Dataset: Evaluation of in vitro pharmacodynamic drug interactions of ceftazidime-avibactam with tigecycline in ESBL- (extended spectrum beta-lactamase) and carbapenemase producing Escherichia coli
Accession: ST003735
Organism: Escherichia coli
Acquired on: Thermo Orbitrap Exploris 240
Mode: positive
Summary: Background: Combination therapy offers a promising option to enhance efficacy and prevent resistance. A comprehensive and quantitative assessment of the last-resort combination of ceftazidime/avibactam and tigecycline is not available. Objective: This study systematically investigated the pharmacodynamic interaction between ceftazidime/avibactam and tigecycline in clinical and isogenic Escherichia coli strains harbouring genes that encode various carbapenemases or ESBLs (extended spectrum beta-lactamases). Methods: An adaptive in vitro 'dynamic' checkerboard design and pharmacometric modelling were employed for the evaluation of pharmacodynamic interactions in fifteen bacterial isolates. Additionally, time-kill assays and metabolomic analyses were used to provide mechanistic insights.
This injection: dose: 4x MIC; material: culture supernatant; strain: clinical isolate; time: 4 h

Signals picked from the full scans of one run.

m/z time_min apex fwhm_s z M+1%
356.1426 10.35 7.0e5 9 - -
61.2787 10.35 6.3e5 8 - -
578.2661 10.36 2.6e6 6 1 24
267.0950 10.36 1.3e6 9 - -
536.3074 10.36 1.3e6 8 1 31
755.3556 10.36 1.2e6 10 1 47
591.2974 10.36 1.1e6 7 1 30
403.2185 10.36 6.1e5 11 - -
148.0603 10.36 5.7e5 9 - -
604.2818 10.38 9.5e5 14 - -
72.0807 10.41 4.1e6 8 - -
525.3390 10.41 2.4e6 27 1 28
475.2396 10.41 1.6e6 7 1 23
361.1717 10.41 7.5e5 7 - -
199.0826 10.41 6.1e5 6 - -
118.0861 10.42 6.4e6 18 - -
276.1075 10.42 4.0e6 6 1 12
256.1655 10.42 2.7e6 6 1 9
120.0806 10.42 1.8e6 12 - -
74.0599 10.42 1.6e6 19 - -
318.1657 10.42 1.1e6 8 1 13
365.2182 10.42 6.4e5 8 - -
120.0654 10.44 4.8e6 35 - -
323.1843 10.44 1.7e6 7 - -
428.2865 10.44 1.0e6 18 1 27
561.7981 10.44 7.8e5 10 1 24
485.2350 10.44 7.1e5 15 - -
428.2105 10.44 6.2e5 7 2 35
409.2554 10.44 5.9e5 7 - -
432.2402 10.44 5.8e5 10 - -
586.2825 10.45 3.0e6 11 1 31
517.2864 10.45 9.7e5 7 1 37
191.1025 10.45 8.9e5 6 - -
695.3459 10.45 5.6e5 16 1 46
104.0705 10.47 4.0e6 8 - -
244.1291 10.47 3.2e6 7 - -
372.1876 10.47 1.1e6 7 1 22
258.1560 10.47 8.7e5 7 1 15
100.0756 10.47 8.2e5 110 - -
290.1233 10.47 7.1e5 10 1 15
430.1931 10.47 6.0e5 11 1 21
608.2645 10.47 5.8e5 10 1 26
168.0766 10.48 4.5e6 8 1 7
227.1025 10.48 3.0e6 17 1 14
227.6548 10.48 1.4e6 16 2 29
460.2332 10.48 8.9e5 8 1 20
506.2242 10.48 5.9e5 9 - -
384.1876 10.50 3.0e6 22 1 18
229.1294 10.50 1.8e6 9 1 12
244.1654 10.50 7.3e5 8 - -
467.2609 10.52 1.5e6 8 1 23
230.1497 10.52 8.6e5 7 - -
311.1236 10.55 2.5e6 6 1 16
293.1130 10.55 1.7e6 6 1 18
275.1348 10.55 1.2e6 6 1 12
230.1134 10.55 9.2e5 6 1 11
346.1607 10.55 5.8e5 6 1 20
221.1131 10.56 4.5e6 8 1 10
90.0548 10.56 4.4e6 13 - -
147.0763 10.56 3.2e6 15 1 7
581.8138 10.56 9.7e5 11 2 68
556.2720 10.56 8.8e5 11 1 21
203.1025 10.56 8.0e5 9 - -
237.0902 10.58 1.8e6 19 - -
458.2971 10.58 8.4e5 9 1 28
520.2764 10.59 1.0e6 18 - -
562.2712 10.59 9.4e5 7 1 27
511.3233 10.59 8.0e5 8 1 24
359.2651 10.59 7.7e5 13 1 23
104.0705 10.61 3.5e6 3 - -
288.1916 10.61 9.4e5 6 - -
74.0599 10.62 1.5e6 6 - -
414.1980 10.62 1.1e6 10 - -
122.0828 10.62 9.1e5 6 1 16
120.0806 10.64 1.6e6 8 - -
104.0705 10.65 3.7e6 20 - -
345.2242 10.65 1.5e6 10 - -
310.1845 10.67 6.9e5 15 - -
322.1729 10.67 6.1e5 6 - -
495.2669 10.67 5.9e5 8 - -
542.2563 10.67 5.7e5 13 - -
72.0806 10.70 4.0e6 19 - -
323.1842 10.70 1.6e6 10 - -
74.0599 10.70 1.5e6 21 - -
70.0638 10.70 1.4e6 13 - -
612.2981 10.70 7.3e5 18 1 29
72.0512 10.72 6.6e5 24 - -
609.3822 10.72 5.8e5 8 1 45
289.2000 10.73 5.0e6 24 1 7
90.0548 10.73 3.9e6 21 - -
189.0869 10.73 1.6e6 8 1 9
334.1605 10.73 1.4e6 7 - -
575.3981 10.73 9.5e5 9 1 29
362.1556 10.75 9.0e5 8 - -
272.1350 10.75 8.7e5 6 - -
176.1028 10.76 5.9e6 6 1 7
159.0763 10.76 4.1e6 7 1 6
203.1501 10.76 2.0e6 12 1 10
120.0806 10.76 1.7e6 12 - -
288.2164 10.76 9.6e5 23 - -
376.1711 10.78 8.4e5 10 1 19
84.0806 10.78 5.6e5 6 - -
603.3340 10.81 3.2e6 7 1 35
290.1233 10.81 6.1e5 8 - -
311.1236 10.81 6.0e5 10 - -
86.0963 10.84 5.8e6 9 - -
467.2608 10.84 9.3e5 8 1 26
372.2369 10.84 9.0e5 7 - -
186.6222 10.84 6.1e5 8 - -
296.1877 10.84 5.9e5 6 - -
274.1872 10.85 5.1e6 8 1 12
428.2613 10.85 1.9e6 6 1 19
389.1189 10.85 8.9e5 6 1 22
744.3515 10.85 7.6e5 6 1 29
175.1188 10.85 7.0e5 16 - -
562.2709 10.85 6.4e5 6 - -
330.1769 10.87 1.7e6 7 1 20
403.2295 10.87 1.4e6 6 1 21
414.1981 10.87 1.2e6 11 - -
359.2399 10.87 6.7e5 6 - -
457.2402 10.88 4.6e6 6 1 21
346.1831 10.88 1.8e6 5 1 14
290.2086 10.88 9.9e5 9 - -
290.1345 10.90 6.7e5 7 - -
228.4169 10.90 5.9e5 14 - -
267.1007 10.92 4.3e6 8 1 16
148.0641 10.92 3.2e6 9 - -
343.1721 10.92 2.5e6 6 1 14
148.0847 10.92 1.2e6 8 - -
218.1246 10.93 3.8e6 8 1 12
495.0777 10.93 1.3e6 8 - -
297.1077 10.93 1.2e6 6 - -
288.1921 10.95 2.1e6 22 - -
556.3194 10.95 1.3e6 9 1 33
85.0283 10.95 9.4e5 8 - -
228.4179 10.95 7.2e5 9 - -
70.0650 10.96 3.4e6 4 - -
299.0999 10.96 1.5e6 18 - -
153.0770 10.96 1.5e6 8 - -
260.1865 10.96 1.4e6 7 - -
476.2819 10.96 1.1e6 7 1 29
451.2659 10.96 7.3e5 6 - -
148.0633 10.98 3.3e6 7 1 19
131.0337 10.98 1.5e6 9 - -
130.0522 10.98 1.0e6 7 - -
260.1836 10.98 9.8e5 6 - -
130.0529 10.98 7.6e5 10 - -
148.0365 10.99 8.3e5 6 - -
295.1781 10.99 8.2e5 9 - -
243.1701 11.01 5.9e6 5 1 15
261.1939 11.01 4.5e6 5 1 8
519.3859 11.01 1.9e6 4 - -
84.0791 11.01 1.8e6 7 - -
428.2612 11.01 1.7e6 7 - -
129.1021 11.01 1.7e6 7 - -
84.0807 11.01 1.2e6 7 - -
502.2979 11.01 1.0e6 8 1 21
84.0804 11.01 1.0e6 14 - -
244.1290 11.01 1.0e6 5 - -
282.1786 11.01 8.8e5 5 - -
65.0496 11.01 8.4e5 6 - -
294.1697 11.01 6.0e5 8 - -
361.7006 11.02 1.2e6 7 - -
416.1773 11.02 9.4e5 6 - -
217.1545 11.02 8.8e5 51 - -
177.0868 11.04 2.8e6 6 1 9
515.2705 11.04 7.8e5 7 1 27
456.2085 11.05 1.1e6 14 - -
246.1811 11.05 1.1e6 6 - -
748.3725 11.05 6.9e5 7 1 40
528.3134 11.07 5.7e6 7 1 26
499.2982 11.07 4.3e6 7 1 23
488.3074 11.07 1.6e6 7 1 24
415.1932 11.07 1.5e6 6 1 20
514.2978 11.07 1.0e6 10 1 27
442.2294 11.07 8.6e5 7 1 22
409.2443 11.09 6.0e6 8 1 21
72.0806 11.09 3.6e6 6 - -
343.2337 11.09 2.1e6 34 1 17
260.1604 11.09 1.9e6 7 1 14
610.2821 11.09 1.4e6 28 - -
737.3566 11.09 1.0e6 7 1 34
584.2666 11.09 9.0e5 9 1 24
201.0868 11.09 8.3e5 7 - -
388.1713 11.09 8.3e5 8 - -
192.0865 11.09 6.4e5 10 - -
90.0548 11.10 3.5e6 6 1 5
458.2970 11.10 2.6e6 7 1 24
343.1610 11.10 1.9e6 17 - -
362.1556 11.10 1.4e6 7 1 18
203.1389 11.10 1.1e6 16 - -
485.3078 11.10 1.0e6 8 1 21
612.3455 11.10 9.2e5 8 1 35
189.0869 11.10 6.8e5 7 - -
331.2337 11.12 4.3e6 8 1 15
302.1708 11.12 3.5e6 9 1 14
104.0705 11.12 3.1e6 8 - -
568.2717 11.12 8.5e5 16 1 35
319.1398 11.13 4.9e6 11 1 18
70.0650 11.13 4.3e6 12 - -
354.1149 11.13 2.2e6 7 1 13
499.2507 11.13 1.3e6 7 1 23
543.2403 11.13 9.2e5 11 1 29
368.1475 11.13 5.8e5 10 - -
412.1712 11.15 5.4e6 7 1 21
90.0548 11.15 3.8e6 11 - -
72.0806 11.15 3.8e6 8 - -
618.3237 11.15 2.7e6 13 1 34
446.2428 11.15 1.6e6 10 1 20
190.1185 11.16 3.1e6 6 1 8
446.7351 11.16 3.1e6 10 2 44
324.1186 11.16 9.9e5 8 1 18
354.1769 11.16 9.3e5 7 1 19
201.9837 11.16 8.7e5 6 - -
173.0919 11.16 7.7e5 7 - -
491.2092 11.16 5.9e5 8 - -
390.2115 11.18 1.8e6 10 2 37
389.2393 11.18 1.6e6 8 1 16
231.0974 11.18 6.6e5 13 - -
74.0599 11.19 1.2e6 4 - -
603.3340 11.21 2.0e6 15 1 26
274.2124 11.23 2.2e6 9 1 14
625.2936 11.23 6.0e5 11 1 30
118.0861 11.24 5.0e6 30 - -
70.0650 11.24 4.3e6 8 - -
150.0582 11.24 3.8e6 73 - -
289.2000 11.24 3.2e6 7 - -
375.2235 11.24 3.2e6 8 1 18
104.0705 11.26 2.9e6 8 - -
575.3980 11.26 5.9e5 5 - -
376.1712 11.27 3.5e6 8 1 20
201.0869 11.29 4.6e6 6 1 13
387.1872 11.29 1.6e6 12 1 15
690.4020 11.29 8.0e5 9 1 34
369.2493 11.29 5.7e5 21 1 22
625.3407 11.30 5.9e6 8 1 30
342.1769 11.30 3.9e6 7 1 13
72.0806 11.30 3.5e6 3 - -
313.1743 11.30 3.0e6 7 2 27
604.2816 11.30 1.1e6 7 1 35
225.1233 11.30 9.8e5 10 1 11
317.2181 11.32 1.8e6 8 1 21
334.1796 11.33 2.2e6 7 2 29
207.0974 11.33 1.9e6 7 1 10
240.0978 11.33 9.1e5 6 - -
388.1826 11.33 8.3e5 10 1 19
665.3608 11.33 7.6e5 7 1 38
410.1645 11.33 5.8e5 6 - -
375.2059 11.35 1.7e6 12 1 26
584.3395 11.35 1.4e6 10 1 29
321.1920 11.35 8.9e5 14 2 39
330.2021 11.35 8.5e5 9 1 15
156.1494 11.35 5.9e5 12 - -
601.3410 11.36 1.7e6 7 1 30
746.3821 11.36 1.4e6 8 1 42
255.1338 11.36 6.3e5 8 - -
104.0705 11.38 2.8e6 6 - -
375.2349 11.38 1.1e6 9 1 19
472.2036 11.38 6.3e5 8 1 22
72.0806 11.39 3.6e6 18 - -
641.3761 11.39 1.1e6 16 1 34
558.3240 11.41 2.8e6 8 1 27
218.1134 11.41 2.0e6 6 1 11
486.2919 11.41 1.8e6 8 1 22
241.0793 11.41 1.5e6 6 1 10
451.2297 11.41 5.7e5 10 1 25
70.0650 11.42 4.4e6 11 - -
501.2299 11.42 6.3e5 13 1 24
374.1556 11.42 6.2e5 6 - -
440.2375 11.44 1.2e6 17 2 42
320.1449 11.44 7.1e5 8 - -
354.1149 11.44 5.9e5 9 - -
120.0806 11.45 1.6e6 79 - -
156.0766 11.45 9.0e5 10 - -
237.1345 11.45 7.1e5 10 - -
277.1269 11.45 6.2e5 11 - -
596.3030 11.45 6.0e5 6 1 26
600.2614 11.47 5.9e5 9 1 30
403.2297 11.49 4.5e6 8 1 18
408.2220 11.49 6.4e5 9 2 47
476.2823 11.50 6.6e6 6 1 17
312.1664 11.50 6.5e5 11 - -
282.1786 11.52 1.1e6 11 1 14
440.1660 11.52 9.7e5 6 1 29
517.2247 11.52 9.6e5 7 1 26
278.1529 11.52 8.6e5 10 1 13
356.1926 11.52 8.0e5 15 - -
402.2456 11.52 6.6e5 13 1 23
259.1289 11.52 6.5e5 8 - -
542.2563 11.53 2.0e6 12 1 23
472.2145 11.53 1.4e6 5 1 19
564.2381 11.53 6.2e5 11 1 32
485.2350 11.55 1.4e6 14 1 19
643.3517 11.55 7.4e5 7 1 26
632.3352 11.55 7.1e5 6 1 38
90.0548 11.56 3.5e6 7 - -
260.2037 11.56 2.5e6 9 1 10
260.2551 11.56 6.2e5 8 - -
86.0963 11.58 6.1e6 67 - -
519.3859 11.58 2.2e6 9 1 31
602.3249 11.58 1.6e6 6 1 32
207.0974 11.58 1.0e6 8 - -
129.1021 11.58 8.7e5 16 - -
253.0854 11.58 6.6e5 10 - -
373.2443 11.58 6.4e5 13 - -
597.3346 11.59 5.0e6 8 1 29
242.1862 11.59 3.8e6 15 1 15
294.1670 11.59 1.1e6 13 - -
147.1127 11.59 8.8e5 21 - -
65.0496 11.59 6.4e5 14 - -
604.2815 11.59 6.1e5 7 - -
104.0705 11.61 2.8e6 14 - -
261.1938 11.61 2.8e6 13 1 7
554.3038 11.61 1.5e6 9 1 26
379.2085 11.61 9.7e5 9 - -
416.1661 11.61 8.4e5 7 1 16
205.0817 11.62 2.4e6 7 1 9
810.3614 11.62 2.3e6 11 1 46
352.0630 11.62 8.8e5 7 - -
260.2524 11.62 5.9e5 5 - -
260.1891 11.64 2.3e6 13 - -
357.2494 11.64 1.0e6 16 1 29
630.2719 11.64 9.6e5 8 1 23
248.1241 11.64 7.4e5 8 - -
416.2613 11.64 5.8e5 8 1 28
90.0548 11.66 3.5e6 11 - -
104.0705 11.66 2.7e6 7 - -
497.2086 11.66 1.3e6 6 1 25
250.1052 11.66 1.2e6 6 - -
514.2864 11.66 8.2e5 7 1 28
594.7910 11.66 6.0e5 8 - -
271.0898 11.67 3.8e6 6 1 8
74.0599 11.67 1.4e6 43 - -
213.0869 11.67 8.2e5 8 - -
287.0638 11.67 6.2e5 7 - -
375.2236 11.69 4.3e6 7 1 20
417.2454 11.70 2.6e6 9 1 20
504.2771 11.70 2.4e6 8 1 23
418.2182 11.72 3.8e6 9 1 20
497.2826 11.72 2.2e6 6 1 24
350.1556 11.72 1.1e6 6 1 14
70.0650 11.73 4.0e6 10 - -
249.1451 11.73 3.5e6 6 2 20
362.1556 11.73 2.3e6 6 1 15
374.1556 11.73 1.4e6 8 1 18
317.1453 11.73 1.1e6 7 1 16
257.1607 11.73 1.0e6 6 2 31
444.1723 11.73 9.9e5 6 1 21
573.2509 11.73 9.5e5 8 1 23
444.2814 11.73 6.3e5 7 1 26
295.0956 11.75 6.8e6 6 1 12
88.0392 11.75 6.0e6 3 - -
184.0732 11.75 2.8e6 12 1 5
74.0235 11.75 1.8e6 3 - -
376.1712 11.75 1.1e6 7 1 23
192.0865 11.75 1.0e6 8 - -
189.0869 11.75 8.5e5 8 - -
187.0712 11.75 7.4e5 7 - -
226.0821 11.75 7.1e5 9 - -
553.2904 11.76 1.6e6 7 2 56
427.1821 11.76 1.2e6 16 1 24
373.1716 11.76 1.0e6 6 - -
346.2212 11.76 8.6e5 6 - -
294.7074 11.76 5.9e5 7 2 28
70.0286 11.78 1.4e6 4 - -
544.3197 11.78 6.3e5 7 - -
74.0235 11.79 5.6e6 6 1 3
156.0712 11.79 1.2e6 12 - -
331.2338 11.79 1.2e6 8 1 15
453.0309 11.79 1.1e6 6 1 16
319.9935 11.79 9.2e5 8 - -
89.0425 11.79 7.0e5 6 - -
138.0580 11.79 6.1e5 6 - -
416.1592 11.81 2.7e6 6 1 19
471.2922 11.81 1.0e6 11 1 17
329.1565 11.81 6.7e5 5 - -
306.1591 11.82 6.1e6 6 1 11
156.0731 11.82 1.7e6 3 - -
460.2508 11.84 6.1e5 6 1 28
294.1670 11.90 4.0e6 12 1 14
526.2976 11.90 8.8e5 7 - -
156.1027 11.90 5.8e5 10 - -
90.0548 11.92 3.4e6 7 - -
72.0806 11.92 3.1e6 10 - -
280.1487 11.92 8.6e5 6 - -
156.0493 11.92 6.6e5 6 - -
156.0819 11.92 6.4e5 14 - -
411.2165 11.93 4.5e6 19 2 41
205.0817 11.93 4.0e6 6 1 8
157.0736 11.93 2.5e6 9 1 11
163.0711 11.93 1.8e6 7 - -
452.2024 11.93 8.0e5 7 1 23
448.1823 11.93 7.6e5 9 - -
187.0712 11.93 6.9e5 7 - -
115.0879 11.93 6.7e5 14 - -
83.0602 11.93 5.9e5 15 - -
275.1843 11.95 2.5e6 7 1 10
70.0638 11.95 1.2e6 8 - -
361.2442 11.95 1.1e6 11 1 31
375.2346 11.95 1.1e6 13 1 19
